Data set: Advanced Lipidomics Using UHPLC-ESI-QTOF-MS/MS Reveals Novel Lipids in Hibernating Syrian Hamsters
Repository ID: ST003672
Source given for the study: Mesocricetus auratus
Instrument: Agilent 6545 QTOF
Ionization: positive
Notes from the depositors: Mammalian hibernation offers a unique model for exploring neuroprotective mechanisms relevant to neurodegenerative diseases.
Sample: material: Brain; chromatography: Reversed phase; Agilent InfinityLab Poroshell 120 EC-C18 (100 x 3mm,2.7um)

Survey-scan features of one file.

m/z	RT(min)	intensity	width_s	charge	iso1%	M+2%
990.789	12.45	5.2e2	3	-	-	-
828.683	12.45	5.0e2	8	-	-	-
230.248	12.45	4.6e2	10	-	-	-
1128.315	12.46	2.0e3	3	1	99	96
663.532	12.46	6.3e2	4	1	68	-
1058.815	12.46	1.7e3	3	1	70	30
1116.868	12.46	1.5e3	3	1	71	33
858.694	12.46	1.0e3	6	1	55	-
1080.797	12.47	6.0e2	4	1	62	-
940.774	12.47	6.6e2	3	1	57	-
998.825	12.47	5.7e2	3	1	89	-
734.713	12.48	6.7e2	4	-	-	-
696.694	12.48	5.6e2	4	-	-	-
1024.841	12.48	5.5e2	4	1	87	-
851.745	12.49	1.3e3	23	-	-	-
666.685	12.49	7.7e2	3	-	-	-
966.789	12.49	7.3e2	3	1	56	-
357.147	12.49	6.2e2	9	-	-	-
667.689	12.49	5.5e2	2	-	-	-
692.701	12.49	4.6e2	2	-	-	-
638.627	12.50	1.2e3	18	1	39	-
992.802	12.50	6.3e2	3	1	72	-
1050.856	12.50	5.8e2	4	1	69	-
735.713	12.50	5.3e2	3	-	-	-
159.000	12.50	4.9e2	11	-	-	-
657.581	12.50	6.0e2	9	-	-	-
672.626	12.51	8.2e2	4	1	37	-
631.563	12.51	6.7e2	3	1	44	-
740.723	12.51	5.8e2	4	-	-	-
880.720	12.51	4.9e2	4	-	-	-
384.362	12.51	4.7e2	26	-	-	-
650.644	12.51	9.0e2	3	-	-	-
476.307	12.51	8.7e2	61	-	-	-
849.678	12.51	6.4e2	3	1	76	-
627.605	12.51	4.9e2	3	-	-	-
1068.349	12.52	5.8e2	3	1	91	-
823.664	12.52	5.6e2	3	1	57	-
682.671	12.52	4.6e2	5	-	-	-
1110.374	12.52	8.5e2	4	1	78	76
838.731	12.52	7.9e2	16	-	-	-
1109.374	12.52	6.7e2	6	-	-	-
937.738	12.53	9.1e2	3	1	72	-
824.727	12.53	5.0e2	10	-	-	-
1034.813	12.53	1.4e3	3	1	70	-
725.641	12.53	1.1e3	7	1	55	-
684.614	12.53	8.1e2	7	1	60	-
429.376	12.53	4.9e2	25	-	-	-
737.571	12.54	1.2e3	3	1	46	-
865.760	12.54	1.2e3	24	-	-	-
1092.867	12.54	1.1e3	3	1	69	38
830.698	12.54	8.3e2	7	-	-	-
100.112	12.54	4.9e2	44	-	-	-
1056.796	12.54	4.6e2	3	1	70	-
732.617	12.55	1.9e3	3	1	49	-
753.547	12.55	7.5e2	4	-	-	-
165.965	12.55	6.5e2	38	-	-	-
856.710	12.55	7.1e2	10	-	-	-
852.747	12.56	8.9e2	16	-	-	-
831.703	12.56	6.0e2	8	-	-	-
213.045	12.56	5.1e2	11	-	-	-
128.126	12.57	6.1e2	12	-	-	-
388.317	12.57	4.6e2	27	-	-	-
984.798	12.57	1.1e3	3	1	74	32
1068.867	12.57	5.0e2	3	1	78	-
1042.848	12.58	8.1e2	3	1	68	-
1010.812	12.58	5.3e2	4	1	73	-
1202.333	12.58	1.7e3	3	1	101	92
339.001	12.58	4.8e2	22	-	-	-
1100.871	12.59	4.6e2	2	-	-	-
866.764	12.60	6.5e2	26	-	-	-
601.473	12.60	5.2e2	15	-	-	-
898.726	12.60	4.6e2	5	1	58	-
800.715	12.60	5.3e2	6	1	75	-
872.710	12.62	1.8e3	7	-	-	-
737.554	12.62	1.3e3	4	1	60	23
930.762	12.62	5.4e2	4	-	-	-
711.715	12.63	6.2e2	3	-	-	-
873.713	12.64	1.1e3	6	-	-	-
465.362	12.64	7.4e2	107	-	-	-
723.640	12.64	5.4e2	3	1	56	-
710.713	12.65	7.7e2	4	-	-	-
685.623	12.65	5.6e2	8	-	-	-
754.738	12.66	7.1e2	3	1	49	-
1184.394	12.66	6.3e2	5	1	99	74
867.767	12.66	5.1e2	21	-	-	-
696.685	12.66	5.7e2	5	-	-	-
683.629	12.67	7.1e2	6	-	-	-
684.622	12.68	5.6e2	6	-	-	-
227.175	12.68	4.6e2	4	-	-	-
1183.393	12.69	5.2e2	6	-	-	-
647.560	12.69	5.0e2	5	-	-	-
881.781	12.69	5.6e2	21	-	-	-
934.879	12.70	2.1e3	8	1	71	26
377.330	12.71	5.9e2	62	-	-	-
1276.352	12.71	1.1e3	4	1	123	-
1052.873	12.71	6.5e2	4	-	-	-
699.660	12.71	5.9e2	3	-	-	-
994.820	12.72	1.0e3	3	1	54	-
968.804	12.72	9.5e2	3	1	67	-
1026.856	12.72	6.9e2	3	1	57	-
